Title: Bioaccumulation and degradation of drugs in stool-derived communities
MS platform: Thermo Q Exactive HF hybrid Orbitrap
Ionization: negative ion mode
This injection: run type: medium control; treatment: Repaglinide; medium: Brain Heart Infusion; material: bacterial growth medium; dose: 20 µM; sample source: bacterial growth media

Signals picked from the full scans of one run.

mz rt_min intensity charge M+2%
173.071 1.97 1.9e5 - -
291.102 1.97 1.7e5 - -
181.098 1.97 1.6e5 - -
257.089 1.97 1.5e5 - -
426.236 1.97 1.4e5 - -
188.092 1.97 8.3e5 - -
200.092 1.97 6.0e5 - -
202.072 1.97 5.5e5 - -
311.140 1.97 4.2e5 - -
429.199 1.97 4.0e5 1 -
154.980 1.97 3.8e5 - -
323.092 1.97 2.8e5 - -
315.081 1.97 2.4e5 - -
386.157 1.97 2.2e5 - -
459.156 1.97 1.5e5 - -
201.088 1.98 1.2e6 1 -
61.987 1.98 6.5e5 - -
570.352 1.98 5.5e5 1 -
290.071 1.98 3.7e5 - -
283.120 1.98 3.2e5 - -
131.034 1.98 2.7e5 - -
602.321 1.98 2.2e5 1 -
227.170 1.98 2.1e5 - -
123.056 1.98 1.5e5 - -
181.017 1.98 1.4e5 - -
426.188 1.98 1.3e5 - -
255.072 1.99 1.3e6 1 -
477.247 1.99 8.2e5 1 -
231.044 1.99 7.9e5 - -
313.114 1.99 5.5e5 - -
363.129 1.99 2.7e5 - -
378.217 1.99 2.4e5 - -
439.293 1.99 2.4e5 - -
275.071 1.99 2.3e5 - -
381.152 1.99 1.7e5 - -
149.045 1.99 1.6e5 - -
182.068 1.99 1.6e5 - -
411.189 1.99 1.3e5 - -
269.088 1.99 1.3e5 - -
225.061 2.00 9.7e5 1 -
174.040 2.00 4.0e5 - -
456.234 2.00 3.9e5 1 -
285.113 2.00 3.7e5 - -
325.152 2.00 3.3e5 - -
71.013 2.00 3.1e5 - -
414.200 2.00 2.9e5 - -
219.077 2.00 2.5e5 - -
198.077 2.00 2.4e5 - -
143.034 2.00 2.3e5 - -
722.374 2.00 2.3e5 - -
522.304 2.00 2.1e5 - -
185.056 2.00 2.0e5 - -
250.133 2.00 2.0e5 - -
296.100 2.00 2.0e5 - -
596.306 2.00 1.9e5 - -
271.146 2.00 1.9e5 - -
62.283 2.00 1.7e5 - -
349.061 2.00 1.6e5 - -
62.284 2.00 1.6e5 - -
431.192 2.00 1.5e5 - -
393.098 2.00 1.5e5 - -
189.040 2.00 1.4e5 - -
312.132 2.00 1.4e5 - -
184.072 2.00 7.2e5 - -
368.194 2.00 3.4e5 - -
213.034 2.00 3.3e5 - -
493.315 2.00 1.8e5 1 -
98.035 2.00 1.7e5 - -
271.130 2.00 1.5e5 - -
187.018 2.00 1.3e5 - -
557.258 2.00 1.3e5 - -
94.980 2.01 1.3e6 - -
242.052 2.01 4.9e5 - -
298.130 2.01 4.2e5 1 -
275.045 2.01 2.6e5 - -
388.209 2.01 2.1e5 - -
590.251 2.01 1.7e5 - -
338.110 2.02 5.0e5 1 -
367.105 2.02 4.0e5 - -
625.303 2.02 3.8e5 1 -
411.108 2.02 2.3e5 - -
114.055 2.02 2.0e5 - -
530.239 2.02 1.9e5 1 46
468.246 2.02 1.5e5 - -
158.045 2.02 9.2e5 - -
241.083 2.02 7.8e5 1 -
306.157 2.02 6.9e5 1 -
198.088 2.02 2.3e5 - -
352.163 2.02 1.9e5 - -
471.282 2.03 5.0e5 1 -
195.113 2.03 1.9e5 - -
248.023 2.03 1.9e5 - -
199.181 2.03 1.7e5 - -
214.083 2.04 1.3e6 - -
343.096 2.04 4.0e5 - -
60.793 2.04 3.8e5 - -
279.148 2.04 3.7e5 - -
60.792 2.04 3.4e5 - -
299.034 2.04 3.0e5 - -
458.262 2.04 2.9e5 - -
372.157 2.04 2.9e5 1 -
244.169 2.04 2.5e5 - -
690.384 2.04 2.2e5 1 -
306.167 2.04 2.1e5 - -
113.008 2.04 2.0e5 - -
402.225 2.04 1.9e5 - -
406.235 2.04 1.6e5 - -
311.159 2.04 1.4e5 - -
281.145 2.04 1.3e5 - -
340.224 2.05 1.4e6 1 -
316.167 2.05 8.1e5 - -
582.315 2.05 3.5e5 1 -
399.261 2.05 3.3e5 - -
538.362 2.05 1.6e5 - -
78.780 2.05 1.4e5 - -
887.469 2.05 9.3e5 1 15
376.224 2.05 7.1e5 1 -
346.141 2.05 4.9e5 1 -
247.039 2.05 4.4e5 - -
112.962 2.05 2.8e5 - -
157.014 2.05 2.3e5 - -
354.141 2.05 1.9e5 - -
450.237 2.05 1.7e5 - -
383.194 2.05 1.7e5 - -
235.120 2.06 5.6e5 - -
329.126 2.06 4.3e5 - -
390.167 2.06 2.5e5 - -
496.315 2.06 1.9e5 - -
192.077 2.07 6.6e5 - -
266.115 2.07 4.8e5 1 -
413.277 2.07 1.3e5 - -
226.862 2.07 1.0e6 - -
144.909 2.07 6.8e5 - -
246.848 2.07 2.2e5 - -
212.093 2.07 2.1e5 - -
225.865 2.07 2.1e5 - -
230.103 2.08 1.3e6 1 -
267.092 2.08 8.7e5 1 -
306.157 2.08 3.9e5 - -
216.930 2.08 3.6e5 - -
352.163 2.08 2.5e5 - -
344.097 2.08 2.4e5 - -
80.964 2.08 2.3e5 - -
523.124 2.08 2.3e5 - -
231.932 2.09 9.0e5 - -
467.080 2.09 8.2e5 1 -
634.325 2.09 7.4e5 1 10
412.209 2.09 4.9e5 1 -
575.204 2.09 3.0e5 1 -
211.082 2.09 2.7e5 - -
421.137 2.09 2.7e5 1 -
268.032 2.09 2.2e5 - -
358.083 2.09 1.9e5 - -
332.114 2.09 1.8e5 - -
313.098 2.09 1.7e5 - -
173.056 2.09 1.2e6 1 6
373.069 2.09 1.1e6 1 -
165.076 2.09 5.8e5 - -
322.072 2.09 5.3e5 - -
295.053 2.09 3.4e5 - -
391.149 2.09 2.2e5 - -
487.187 2.09 2.2e5 - -
364.201 2.09 2.0e5 - -
439.140 2.09 1.9e5 - -
125.024 2.09 1.7e5 - -
297.050 2.09 1.4e5 - -
519.159 2.10 1.0e6 1 8
316.167 2.10 1.0e6 1 -
442.217 2.10 3.3e5 - -
143.045 2.10 2.8e5 - -
537.240 2.10 2.6e5 - -
763.372 2.10 2.1e5 1 -
191.002 2.10 1.8e5 - -
588.308 2.10 1.4e5 - -
509.237 2.11 4.4e5 1 -
240.099 2.11 3.4e5 - -
527.157 2.11 2.2e5 - -
375.121 2.11 1.9e5 - -
187.941 2.11 1.9e5 - -
685.361 2.11 1.7e5 - -
215.086 2.11 1.6e5 - -
539.267 2.11 1.6e5 - -
511.268 2.11 1.6e5 - -
488.182 2.11 1.4e5 - -
172.061 2.11 1.3e5 - -
405.224 2.12 1.4e6 1 -
441.236 2.12 9.1e5 1 -
234.101 2.12 5.8e5 - -
493.188 2.12 4.7e5 - -
153.066 2.12 3.4e5 - -
404.113 2.12 2.7e5 - -
145.991 2.12 2.2e5 - -
225.052 2.12 2.1e5 - -
264.076 2.12 2.0e5 - -
498.258 2.12 1.8e5 - -
303.050 2.12 1.8e5 - -
413.004 2.12 1.5e5 - -
125.035 2.12 1.3e5 - -
245.114 2.12 8.5e5 1 -
246.098 2.12 3.5e5 - -
671.306 2.12 2.9e5 1 -
440.201 2.12 1.9e5 - -
429.218 2.12 1.8e5 - -
281.126 2.12 1.6e5 - -
454.232 2.12 1.5e5 - -
625.336 2.13 1.4e6 1 10
326.209 2.13 1.3e6 - -
261.055 2.13 6.3e5 - -
348.193 2.13 2.0e5 - -
392.220 2.13 1.8e5 - -
385.246 2.13 1.5e5 - -
330.113 2.13 1.3e5 - -
314.184 2.14 1.2e6 1 -
322.131 2.14 2.9e5 - -
203.067 2.14 2.9e5 - -
100.003 2.14 2.9e5 - -
412.134 2.14 2.1e5 - -
361.137 2.14 1.9e5 - -
139.984 2.15 9.4e5 - -
342.167 2.15 9.2e5 1 -
295.112 2.15 7.1e5 1 -
219.008 2.15 5.2e5 - -
526.234 2.15 3.0e5 - -
362.209 2.15 1.5e5 - -
378.142 2.15 7.7e5 1 -
358.181 2.15 3.4e5 - -
415.220 2.15 1.8e5 - -
317.135 2.15 1.7e5 - -
195.113 2.15 1.4e5 - -
678.385 2.15 1.4e5 - -
296.100 2.16 6.7e5 - -
302.151 2.16 5.4e5 - -
333.029 2.16 4.4e5 - -
233.043 2.16 4.2e5 - -
309.121 2.16 3.1e5 - -
264.088 2.16 3.0e5 1 -
214.072 2.16 2.9e5 - -
477.272 2.16 2.5e5 1 -
331.081 2.16 2.4e5 - -
536.263 2.16 2.3e5 - -
367.163 2.16 1.8e5 - -
280.083 2.16 1.7e5 - -
222.044 2.16 1.4e5 - -
379.035 2.16 1.3e5 - -
344.146 2.17 8.0e5 1 -
424.184 2.17 4.2e5 - -
153.066 2.17 3.8e5 - -
211.028 2.17 3.5e5 - -
235.111 2.17 3.0e5 - -
233.093 2.17 2.7e5 - -
397.246 2.17 2.7e5 - -
327.212 2.17 2.6e5 - -
439.209 2.17 2.5e5 - -
505.194 2.17 2.0e5 - -
360.178 2.17 1.6e5 - -
560.321 2.17 1.4e5 - -
399.261 2.17 1.4e5 - -
437.277 2.17 1.1e6 1 -
360.195 2.17 5.4e5 1 -
197.012 2.17 5.3e5 - -
428.202 2.17 3.9e5 - -
219.089 2.17 3.5e5 - -
603.265 2.17 3.4e5 - -
579.352 2.17 2.9e5 - -
552.268 2.17 2.6e5 - -
522.330 2.17 2.6e5 - -
377.204 2.17 1.8e5 - -
470.215 2.17 1.6e5 - -
431.231 2.17 1.6e5 - -
197.056 2.17 1.6e5 - -
443.288 2.17 1.3e5 - -
343.149 2.18 3.7e5 - -
396.172 2.18 1.9e5 - -
151.060 2.19 3.7e5 - -
133.015 2.19 2.7e5 - -
205.073 2.19 2.4e5 - -
196.047 2.19 1.4e5 - -
486.203 2.20 2.4e5 - -
151.039 2.20 2.3e5 - -
195.759 2.20 2.2e5 - -
268.943 2.20 1.7e5 - -
160.878 2.20 1.5e6 - -
412.128 2.20 1.4e6 1 -
160.802 2.20 1.4e6 - -
302.162 2.20 5.7e5 - -
209.833 2.20 5.7e5 - -
344.219 2.20 4.9e5 - -
256.822 2.20 4.4e5 - -
253.827 2.20 3.6e5 - -
258.819 2.20 3.6e5 - -
219.845 2.20 3.0e5 - -
197.066 2.20 3.0e5 - -
257.151 2.20 2.8e5 - -
315.156 2.20 2.3e5 - -
262.072 2.20 2.3e5 - -
353.147 2.20 1.9e5 - -
401.204 2.20 1.9e5 - -
180.066 2.21 1.4e6 - -
402.118 2.21 1.3e6 - -
376.151 2.21 1.1e6 - -
302.151 2.21 1.1e6 - -
259.049 2.21 8.6e5 - -
227.049 2.21 8.5e5 - -
380.196 2.21 6.9e5 - -
545.283 2.21 5.7e5 - -
592.291 2.21 5.6e5 - -
338.128 2.21 4.6e5 - -
324.157 2.21 4.3e5 - -
94.924 2.21 3.6e5 - -
127.869 2.21 3.5e5 - -
221.903 2.21 3.4e5 - -
98.798 2.21 3.3e5 - -
228.087 2.21 3.3e5 - -
289.141 2.21 3.3e5 - -
426.236 2.21 3.2e5 - -
192.033 2.21 3.1e5 - -
197.859 2.21 3.0e5 - -
111.008 2.21 3.0e5 - -
412.173 2.21 2.8e5 - -
98.800 2.21 2.8e5 - -
320.125 2.21 2.7e5 - -
254.016 2.21 2.7e5 - -
233.154 2.21 2.6e5 - -
195.861 2.21 2.4e5 - -
435.238 2.21 2.3e5 - -
594.288 2.21 2.2e5 - -
333.130 2.21 2.1e5 - -
241.083 2.21 2.1e5 - -
301.069 2.21 2.0e5 - -
261.813 2.21 2.0e5 - -
199.857 2.21 1.6e5 - -
459.319 2.21 1.6e5 - -
322.111 2.21 1.5e5 - -
172.867 2.21 1.4e5 - -
136.909 2.21 1.4e5 - -
350.185 2.22 1.2e6 - -
189.034 2.22 1.1e6 - -
392.106 2.22 9.3e5 - -
256.119 2.22 9.2e5 - -
162.846 2.22 8.6e5 - -
427.220 2.22 8.5e5 - -
160.833 2.22 8.3e5 - -
463.197 2.22 7.8e5 - -
162.830 2.22 7.6e5 - -
127.025 2.22 7.3e5 - -
230.114 2.22 7.2e5 - -
164.874 2.22 6.8e5 - -
166.017 2.22 4.2e5 - -
394.102 2.22 4.0e5 - -
183.015 2.22 3.9e5 - -
116.017 2.22 3.7e5 - -
230.067 2.22 3.6e5 - -
465.193 2.22 3.6e5 - -
360.133 2.22 3.5e5 - -
469.231 2.22 3.0e5 - -
172.842 2.22 2.9e5 - -
234.044 2.22 2.8e5 - -
134.864 2.22 2.7e5 - -
602.331 2.22 2.7e5 - -
261.046 2.22 2.6e5 - -
215.140 2.22 2.5e5 - -
348.193 2.22 2.5e5 - -
268.088 2.22 2.0e5 - -
146.045 2.22 2.0e5 - -
180.859 2.22 1.5e5 - -
208.934 2.22 1.4e6 - -
564.260 2.22 1.4e6 1 44
165.836 2.22 1.1e6 - -
132.946 2.22 1.1e6 - -
687.420 2.22 8.7e5 1 -
210.931 2.22 7.6e5 - -
266.091 2.22 7.4e5 - -
177.040 2.22 6.9e5 - -
217.029 2.22 6.5e5 - -
185.165 2.22 4.7e5 - -
328.113 2.22 4.4e5 - -
482.299 2.22 4.3e5 - -
272.125 2.22 4.2e5 - -
160.831 2.22 4.1e5 - -
230.153 2.22 3.6e5 - -
134.943 2.22 3.6e5 - -
473.254 2.22 3.4e5 - -
651.326 2.22 3.4e5 - -
160.829 2.22 3.3e5 - -
197.758 2.22 3.2e5 - -
285.076 2.22 3.0e5 - -
319.094 2.22 2.9e5 - -
227.033 2.22 2.8e5 - -
269.037 2.22 2.4e5 - -
374.141 2.22 2.4e5 - -
174.040 2.22 2.1e5 - -
83.529 2.22 2.1e5 - -
83.530 2.22 1.9e5 - -
74.535 2.22 1.7e5 - -
256.059 2.22 1.6e5 - -
185.031 2.22 1.5e5 - -
353.112 2.22 1.4e5 - -
417.218 2.23 1.1e6 - -
290.139 2.23 9.8e5 - -
453.195 2.23 9.0e5 1 38
